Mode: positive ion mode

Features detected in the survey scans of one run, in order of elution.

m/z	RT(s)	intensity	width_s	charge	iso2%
141.984	842	6.9e1	8	-	-
440.377	842	6.7e1	3	-	-
572.446	842	5.8e1	12	-	-
396.344	842	3.5e1	5	-	-
716.559	842	3.4e1	6	-	-
702.541	842	1.1e2	30	-	-
791.602	842	3.4e1	9	-	-
103.506	842	3.4e1	21	-	-
462.413	843	4.2e1	12	-	-
540.452	843	3.5e1	4	-	-
379.305	843	3.1e1	5	-	-
149.954	843	6.6e1	38	-	-
454.379	843	5.4e1	4	-	-
672.533	843	3.8e1	8	-	-
142.994	843	3.5e1	8	-	-
394.350	843	3.4e1	6	-	-
223.989	844	5.8e1	3	-	-
464.425	844	4.5e1	5	-	-
154.967	844	3.7e1	6	-	-
141.958	844	3.4e1	4	-	-
141.987	845	5.5e1	4	-	-
703.544	845	4.4e1	12	-	-
747.568	845	4.4e1	14	-	-
335.275	845	4.2e1	10	-	-
412.394	845	3.2e1	6	-	-
615.487	845	5.9e1	6	-	-
498.409	845	4.5e1	10	-	-
422.373	845	4.4e1	9	-	-
553.435	845	3.3e1	4	-	-
158.962	845	3.1e1	5	-	-
182.963	846	1.0e2	40	-	-
186.979	846	7.3e1	15	-	-
616.467	846	4.1e1	3	-	-
158.966	846	3.1e1	5	-	-
834.617	846	4.3e1	15	-	-
426.406	846	3.7e1	2	-	-
440.355	847	5.9e1	4	-	-
527.437	847	4.5e1	13	-	-
436.394	847	4.1e1	8	-	-
243.887	847	4.1e1	36	-	-
448.390	847	3.8e1	3	-	-
540.443	847	3.5e1	4	-	-
145.958	847	3.5e1	6	-	-
586.467	848	3.1e1	9	-	-
439.403	849	4.1e1	7	-	-
760.580	849	3.2e1	5	-	-
100.509	849	9.5e1	78	-	-
464.431	849	3.7e1	4	-	-
661.234	850	8.0e1	6	-	-
572.445	850	4.8e1	4	-	-
476.431	850	3.2e1	3	-	-
380.330	850	3.1e1	4	-	-
526.434	851	1.2e2	27	-	-
243.882	851	4.3e1	7	-	-
165.989	851	4.3e1	35	-	-
584.476	852	4.3e1	4	-	-
490.437	852	3.1e1	10	-	-
448.398	852	3.2e1	3	-	-
356.389	853	6.0e1	12	-	-
440.358	853	5.9e1	5	-	-
615.497	853	5.4e1	10	-	-
377.319	853	3.4e1	3	-	-
478.444	853	3.4e1	6	-	-
438.389	853	9.6e1	4	-	-
464.419	853	4.7e1	9	-	-
366.321	853	4.2e1	12	-	-
542.435	853	3.7e1	8	-	-
426.406	853	3.7e1	11	-	-
661.231	854	9.8e1	8	1	-
421.350	854	3.9e1	31	-	-
659.526	854	5.0e1	3	-	-
678.255	854	4.7e1	7	1	-
468.381	854	4.4e1	3	-	-
443.331	854	3.6e1	12	-	-
141.960	854	3.1e1	3	-	-
484.386	855	7.3e1	22	-	-
450.408	855	6.4e1	26	-	-
476.419	855	4.7e1	8	-	-
584.470	855	3.4e1	3	-	-
658.513	856	1.2e2	28	-	-
452.410	856	1.0e2	25	1	-
702.532	856	7.9e1	9	-	-
540.450	856	4.2e1	4	1	-
529.431	856	4.1e1	13	-	-
145.956	856	3.2e1	13	-	-
438.398	856	9.1e1	2	-	-
424.372	856	5.7e1	9	-	-
464.427	856	5.3e1	4	-	-
703.553	856	4.6e1	4	-	-
377.327	856	3.5e1	4	-	-
526.429	857	1.2e2	6	-	-
462.406	857	4.1e1	9	-	-
628.514	857	3.9e1	4	-	-
572.448	857	5.1e1	5	-	-
571.466	857	4.6e1	21	-	-
527.443	857	4.5e1	8	-	-
380.332	857	3.8e1	6	-	-
410.358	858	5.9e1	16	-	-
540.446	858	4.1e1	3	-	-
422.372	858	3.8e1	9	-	-
